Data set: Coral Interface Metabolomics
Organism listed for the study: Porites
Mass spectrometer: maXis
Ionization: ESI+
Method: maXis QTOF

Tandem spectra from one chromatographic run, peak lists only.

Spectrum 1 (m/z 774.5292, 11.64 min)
strong (>30%): 256.819 372.742 430.700 432.693 434.688 490.657 548.608
medium (5-30%): 254.821 270.789 299.095 312.782 314.782 316.781 364.979 370.739 376.753 397.752 399.742 429.754 436.684 479.031 488.657 546.612 550.612 552.604 606.573 608.566 608.601

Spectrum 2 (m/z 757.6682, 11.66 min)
strong (>30%): 430.699 434.693 486.661 488.657 490.653 546.617
medium (5-30%): 82.943 254.823 256.819 263.077 268.847 312.782 314.782 362.834 372.739 374.736 376.725 380.724 426.088 428.698 432.695 436.685 485.696 486.177 489.693 543.656 544.622 548.609

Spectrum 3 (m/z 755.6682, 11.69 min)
strong (>30%): 256.822 372.738 430.697 432.695 434.692 488.655 490.652
medium (5-30%): 213.049 244.067 254.821 258.820 281.118 299.085 351.723 357.367 374.732 376.726 425.759 428.701 429.729 434.739 436.690 483.703 486.663 541.659 544.610 545.651 546.616

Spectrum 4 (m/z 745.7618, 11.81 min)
strong (>30%): 254.825 258.819 314.777 316.777 367.784 369.778 370.746 371.782 372.741 374.737 376.736 425.744 428.701 430.699
medium (5-30%): 167.041 193.088 196.865 256.820 312.777 318.772 373.781 424.779 427.738 476.737 478.746 480.745 488.656 537.739

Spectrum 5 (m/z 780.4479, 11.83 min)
strong (>30%): 254.822 256.821 258.819 314.783 372.736 430.700 432.693 434.682 494.651
medium (5-30%): 140.904 283.842 312.785 321.114 329.302 370.738 376.731 378.730 393.324 401.763 402.249 428.704 430.794 459.222 488.657 548.611 552.610 564.586 725.569

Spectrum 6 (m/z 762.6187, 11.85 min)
strong (>30%): 254.822 256.814 312.781 370.738 372.733 374.741 428.699 430.698 434.687 488.652 546.615 548.612 550.605 604.570 606.565
medium (5-30%): 130.070 138.907 196.859 198.859 233.025 258.817 388.731 432.733 486.655 544.616 552.602 554.595 725.491

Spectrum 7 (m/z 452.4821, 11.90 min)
strong (>30%): 452.482
medium (5-30%): 82.939 90.975 102.092 104.998 124.081 152.139 156.137 164.098 182.223 200.199 212.084 217.040 225.112 228.236 229.150 229.227 238.955 241.778 256.261 281.102 284.287 297.279 329.176 356.286 391.198 393.186 450.261

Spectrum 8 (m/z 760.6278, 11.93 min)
strong (>30%): 196.865 254.824 256.819 258.817 372.739 430.696 432.692 488.656 490.658 544.612 546.614 548.612 550.609
medium (5-30%): 254.855 256.295 260.813 312.776 314.776 370.743 374.736 376.726 380.767 434.696 436.690 486.281 486.660 573.631 604.576

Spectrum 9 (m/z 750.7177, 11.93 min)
strong (>30%): 372.737 374.736 427.734 428.701 430.696 432.692 434.691 483.697 486.655 488.656
medium (5-30%): 165.087 196.865 254.822 256.819 312.777 316.779 325.820 376.733 378.728 396.893 425.739 429.737 429.792 478.810 482.737 485.696 490.653 538.716

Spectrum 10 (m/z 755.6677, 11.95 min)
strong (>30%): 256.822 432.692 488.654 490.652 492.650 544.615
medium (5-30%): 196.863 198.855 254.825 258.817 271.749 312.782 370.741 372.741 374.732 376.722 428.701 430.697 434.689 485.700 486.660 487.691 487.764 539.665 541.652 545.081 546.620 639.490

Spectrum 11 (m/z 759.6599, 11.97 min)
strong (>30%): 196.861 256.818 258.816 314.781 372.735 374.734 430.695 432.693 434.691 488.654 544.620 546.613 548.607 604.558
medium (5-30%): 116.990 173.901 186.134 254.819 332.280 370.743 428.691 438.694 458.833 486.657 491.677 509.951 552.604 606.554

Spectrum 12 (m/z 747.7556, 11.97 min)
strong (>30%): 371.778 372.737 374.732 425.740 427.735 428.694 430.695 432.692
medium (5-30%): 133.082 186.123 239.049 239.092 312.779 316.776 369.774 370.741 376.728 405.315 423.750 424.782 429.734 432.730 477.782 481.695 482.734 483.698 484.733 619.518

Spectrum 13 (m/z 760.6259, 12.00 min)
strong (>30%): 198.861 254.822 256.821 312.778 316.779 372.739 374.731 428.698 430.694 432.692 434.687 436.690 488.653 544.617 546.614 548.611 550.611
medium (5-30%): 177.096 196.863 258.816 300.072 314.777 362.842 370.745 432.749 486.656 552.600 604.572

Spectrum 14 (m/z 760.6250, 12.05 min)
strong (>30%): 490.654 492.651 546.615 548.610 550.608
medium (5-30%): 211.043 254.821 256.817 348.958 374.735 428.701 430.697 486.665 487.087 488.650 489.697 523.263 540.690 543.650 544.619 545.654 547.650 552.609 601.615 602.568 603.614 604.566 606.564

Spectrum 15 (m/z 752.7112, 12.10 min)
strong (>30%): 256.820 427.743 428.702 430.695 432.695 483.702 485.694 486.658 487.696 488.655 490.652
medium (5-30%): 198.855 368.905 370.739 374.737 390.699 429.740 434.692 480.748 484.739 537.742 538.703 539.659 539.721 540.699 541.658 543.673 576.968

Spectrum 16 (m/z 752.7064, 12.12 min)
strong (>30%): 256.821 372.733 374.734 430.694 432.696 434.690 488.653 490.650
medium (5-30%): 80.946 235.086 254.821 279.999 376.736 427.737 428.699 429.346 429.733 449.703 481.710 482.734 483.700 485.697 486.657 487.682 490.700 533.762 540.696 640.293

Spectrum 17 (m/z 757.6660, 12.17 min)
strong (>30%): 254.822 258.815 372.741 430.696 432.692 434.688 486.656 488.652 490.654 492.650 544.612 546.614 548.612
medium (5-30%): 133.098 197.116 200.869 256.819 314.781 374.739 376.734 385.779 428.698 485.695 489.693 494.654 541.673 543.656 602.580

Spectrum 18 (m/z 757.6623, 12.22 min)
strong (>30%): 430.695 432.689 486.654 488.651 490.652 492.650 546.611
medium (5-30%): 108.084 164.929 198.859 233.029 254.822 256.817 258.810 312.780 314.780 372.732 376.727 385.773 434.689 434.721 436.685 464.264 485.709 489.684 544.617 548.615 755.664

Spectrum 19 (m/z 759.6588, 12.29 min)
strong (>30%): 254.819 372.736 430.695 490.650 546.618 548.608
medium (5-30%): 73.061 196.862 198.859 212.948 233.029 256.817 258.820 260.814 308.376 312.784 314.785 357.773 370.741 374.735 426.899 428.695 432.697 438.685 488.651 489.697 544.618 602.590

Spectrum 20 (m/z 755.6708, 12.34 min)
strong (>30%): 430.695 432.691 434.686 486.654 488.656 490.653 546.616
medium (5-30%): 137.049 149.087 166.093 233.024 254.820 256.819 258.809 260.820 291.918 314.194 362.226 370.735 372.738 374.736 428.697 483.705 485.690 541.656 543.648 544.621 545.647

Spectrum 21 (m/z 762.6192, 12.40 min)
strong (>30%): 256.823 370.737 372.732 432.695 488.660 546.610 548.612 550.609
medium (5-30%): 168.993 196.866 254.825 258.811 259.128 314.779 316.776 374.731 376.733 376.797 428.701 430.697 434.686 490.655 500.680 544.612 552.608 553.700 604.573 606.568

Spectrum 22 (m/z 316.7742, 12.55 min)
strong (>30%): 65.018 80.943 82.942 113.105 138.905 149.058 178.097 179.104 191.108 196.867 198.858 199.049 201.053 215.088 223.088 233.021 233.069 246.995 256.116 256.144 256.823 257.123 259.083 269.143 272.147 278.133 303.144 315.153

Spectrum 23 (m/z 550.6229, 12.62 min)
strong (>30%): 196.862 550.630
medium (5-30%): 62.969 96.924 98.919 112.995 117.884 140.899 147.009 148.011 172.113 190.946 200.856 209.078 215.999 229.102 254.051 255.055 257.040 296.341 298.347 315.196 317.207 337.092 372.173 374.151 414.970 433.157

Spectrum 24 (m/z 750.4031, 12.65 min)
strong (>30%): 374.731 430.696 432.691 434.694 488.654 709.381 710.383
medium (5-30%): 117.085 254.823 270.282 314.771 372.738 391.720 396.000 427.738 428.697 429.734 431.721 479.809 480.746 483.698 485.694 486.660 634.401 711.377 712.382 713.386 747.561

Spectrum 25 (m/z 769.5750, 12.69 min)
strong (>30%): 196.862 254.820 256.819 258.817 314.776 370.741 372.736 428.701 430.697 432.695 434.691 488.657 490.652 546.612 550.608 554.598 606.565
medium (5-30%): 198.860 312.783 374.734 376.736 390.711 446.673 448.660 492.655 548.616 552.596 608.568

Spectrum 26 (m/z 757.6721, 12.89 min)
strong (>30%): 430.696 432.692 434.696 488.657 490.655 492.657
medium (5-30%): 108.994 196.864 223.895 254.823 256.820 277.075 370.743 374.735 436.696 486.658 487.695 488.739 489.708 492.739 494.656 541.682 544.621 545.683 546.620 548.610 602.575 720.516

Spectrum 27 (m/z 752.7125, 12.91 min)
strong (>30%): 254.824 258.818 372.737 374.734 428.701 430.699 432.696 434.693 483.702 486.661 488.656 490.653
medium (5-30%): 196.864 198.864 254.183 256.846 312.781 314.766 314.791 337.308 370.746 376.733 429.487 430.759 431.732 485.698 540.686 544.614

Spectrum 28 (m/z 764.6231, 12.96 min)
strong (>30%): 254.824 256.820 258.816 314.776 372.740 376.734 430.701 432.691 488.654 490.660 548.609 550.613 604.582 606.571 608.564
medium (5-30%): 194.089 196.865 233.025 274.717 300.284 370.740 374.737 420.787 428.694 434.693 544.636 546.617 553.128

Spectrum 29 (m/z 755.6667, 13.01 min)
strong (>30%): 256.819 432.690 434.685 488.651
medium (5-30%): 158.965 173.156 198.862 254.823 258.809 283.837 357.069 370.820 372.737 406.320 428.700 430.695 432.730 438.721 438.955 457.055 457.144 486.659 487.689 489.682 541.652 544.612 546.617 693.622
